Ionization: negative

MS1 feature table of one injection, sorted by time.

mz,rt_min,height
173.868,7.14,1.0e1
159.870,7.15,1.3e1
326.754,7.15,4.1e0
195.805,7.16,2.2e1
117.927,7.16,1.8e1
161.870,7.18,1.0e1
141.871,7.18,8.3e0
525.294,7.18,7.5e0
118.990,7.20,6.1e0
137.008,7.21,4.2e1
168.833,7.21,2.3e1
229.013,7.21,7.1e0
207.831,7.22,7.1e0
101.933,7.22,6.1e0
159.866,7.23,1.1e1
127.870,7.24,2.6e1
122.893,7.26,6.1e0
195.815,7.26,1.9e1
164.840,7.26,1.1e1
118.993,7.26,8.1e0
114.935,7.26,7.1e0
136.872,7.26,5.8e0
174.830,7.27,1.2e1
197.812,7.30,2.1e1
102.946,7.31,2.3e1
145.930,7.31,1.1e1
172.832,7.31,2.5e1
123.899,7.32,1.0e1
114.932,7.32,5.1e0
163.867,7.33,1.1e1
184.853,7.33,5.1e0
172.827,7.34,2.7e1
174.824,7.36,1.4e1
100.930,7.36,1.1e1
197.801,7.37,1.9e1
229.013,7.37,5.1e0
125.873,7.37,3.5e1
146.936,7.37,1.4e1
137.006,7.38,3.9e1
819.367,7.38,7.1e0
134.874,7.38,6.7e0
172.834,7.39,2.8e1
170.834,7.40,2.6e1
127.867,7.41,2.0e1
134.984,7.41,6.1e0
115.922,7.42,1.7e1
143.858,7.42,5.1e0
170.830,7.44,3.4e1
206.976,7.45,9.1e0
100.929,7.46,1.3e1
122.891,7.46,9.1e0
575.285,7.46,4.1e0
160.842,7.47,3.5e1
129.865,7.47,7.9e0
153.868,7.47,6.8e0
136.903,7.48,6.3e0
135.896,7.48,5.1e0
101.938,7.48,5.1e0
146.934,7.50,8.1e0
162.840,7.51,2.5e1
173.872,7.51,1.1e1
291.171,7.51,6.1e0
145.928,7.52,1.1e1
199.803,7.53,1.7e1
137.008,7.54,4.3e1
100.932,7.54,1.2e1
174.832,7.56,1.6e1
155.862,7.58,5.1e0
161.864,7.59,1.9e1
731.380,7.59,9.1e0
229.018,7.59,4.1e0
127.869,7.59,2.6e1
180.854,7.59,1.1e1
174.826,7.59,8.6e0
112.982,7.59,5.5e0
103.921,7.60,1.3e1
162.835,7.64,2.9e1
100.928,7.64,1.3e1
126.878,7.65,4.1e0
206.973,7.66,1.0e1
172.831,7.67,2.7e1
162.840,7.67,2.5e1
164.839,7.67,8.1e0
195.810,7.68,2.1e1
118.989,7.69,8.1e0
163.859,7.69,7.1e0
171.894,7.69,4.1e0
137.007,7.70,3.9e1
127.873,7.70,2.3e1
184.861,7.70,5.4e0
141.868,7.71,1.3e1
103.918,7.71,1.1e1
122.893,7.71,1.1e1
671.328,7.71,5.1e0
117.928,7.72,1.5e1
173.870,7.72,8.7e0
155.862,7.74,5.1e0
206.964,7.76,1.0e1
170.834,7.77,3.8e1
168.835,7.77,2.3e1
